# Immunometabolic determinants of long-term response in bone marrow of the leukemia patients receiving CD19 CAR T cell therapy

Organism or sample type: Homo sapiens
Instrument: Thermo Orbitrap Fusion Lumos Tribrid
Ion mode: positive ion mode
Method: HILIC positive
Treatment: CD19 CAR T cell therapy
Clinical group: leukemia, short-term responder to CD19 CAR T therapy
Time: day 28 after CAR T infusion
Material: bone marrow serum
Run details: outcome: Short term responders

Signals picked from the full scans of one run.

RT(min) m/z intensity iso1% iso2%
9.28 205.1547 6.9e5 - -
9.28 99.0915 5.5e5 - -
9.28 303.1665 3.3e5 - -
9.28 112.0869 3.1e5 - -
9.28 419.1919 3.1e5 - -
9.28 248.0879 2.4e5 - -
9.29 129.1023 1.6e6 - -
9.29 127.0978 1.4e6 5 -
9.29 391.1858 1.3e6 12 -
9.29 111.0553 1.1e6 - -
9.29 169.0948 1.1e6 - -
9.29 148.1098 4.8e5 - -
9.29 299.1352 3.9e5 - -
9.29 112.0756 2.9e5 - -
9.29 237.0363 2.6e5 - -
9.30 489.1528 1.3e6 18 9
9.30 267.0622 7.2e5 - -
9.30 85.0648 5.1e5 - -
9.30 125.1073 4.8e5 - -
9.30 106.0862 4.8e5 - -
9.30 365.0295 4.3e5 - -
9.30 587.1203 3.7e5 - -
9.30 146.0926 2.7e5 - -
9.30 174.0875 2.5e5 - -
9.30 191.0662 2.4e5 - -
9.30 117.1022 1.9e5 - -
9.31 133.0278 8.7e5 - -
9.31 245.0805 6.7e5 - -
9.31 285.1194 3.4e5 - -
9.31 178.2882 2.6e5 - -
9.31 117.0736 2.1e5 - -
9.31 218.9748 2.0e5 - -
9.32 118.0862 6.7e5 7 -
9.32 475.1374 3.2e5 - -
9.32 162.1125 2.3e5 - -
9.33 99.0917 1.5e6 5 -
9.33 106.0862 5.1e5 - -
9.33 377.1691 4.3e5 - -
9.33 128.0706 2.5e5 - -
9.33 205.1183 2.5e5 - -
9.33 363.1544 1.8e5 - -
9.34 70.0651 7.5e5 - -
9.34 147.1182 5.3e5 - -
9.34 100.0757 2.9e5 - -
9.34 148.1097 2.9e5 - -
9.34 279.2028 2.8e5 - -
9.35 271.1038 3.8e5 - -
9.35 204.1342 2.5e5 - -
9.35 358.1021 2.4e5 - -
9.36 255.0469 7.9e5 - -
9.36 139.9879 6.7e5 - -
9.36 302.1349 3.7e5 - -
9.36 191.0767 3.4e5 12 -
9.36 197.1009 3.3e5 - -
9.36 277.0288 2.7e5 - -
9.36 184.1081 1.8e5 - -
9.37 85.0760 2.4e5 - -
9.37 80.0494 1.8e5 - -
9.37 304.1618 1.9e6 9 -
9.37 155.0792 3.3e5 - -
9.37 177.0610 2.2e5 - -
9.38 140.0019 1.6e6 - -
9.38 111.0553 9.0e5 - -
9.38 192.0744 2.4e5 - -
9.38 223.0749 2.1e5 - -
9.38 156.0822 2.0e5 - -
9.39 178.0587 6.2e5 - -
9.39 104.9923 5.5e5 - -
9.39 298.1376 5.4e5 - -
9.39 249.0720 3.0e5 - -
9.39 175.0535 2.0e5 - -
9.40 232.1406 4.3e5 - -
9.40 290.1462 3.9e5 - -
9.40 284.1219 3.1e5 - -
9.40 200.0406 1.9e5 - -
9.41 262.1400 8.3e5 9 -
9.42 106.0862 5.5e5 - -
9.42 342.0165 2.9e5 - -
9.42 275.1715 2.7e5 - -
9.43 124.0869 8.7e5 - -
9.43 279.1553 2.9e5 - -
9.43 172.1081 2.4e5 - -
9.44 163.1077 4.8e5 - -
9.44 320.0049 2.8e5 - -
9.44 151.9834 2.4e5 - -
9.44 120.0112 2.3e5 - -
9.45 284.9952 1.4e6 - -
9.46 126.1365 1.2e6 - -
9.47 139.9878 7.5e5 - -
9.47 186.0986 2.1e5 - -
9.48 399.1448 4.4e5 20 -
9.48 306.9772 3.0e5 - -
9.49 392.0559 1.5e6 - -
9.49 125.1073 6.1e5 - -
9.49 414.0378 2.5e5 - -
9.51 126.1364 1.2e6 - -
9.52 427.0953 4.2e5 - -
9.56 126.1365 1.1e6 - -
9.56 309.1659 7.1e5 14 -
9.57 104.9923 7.5e5 - -
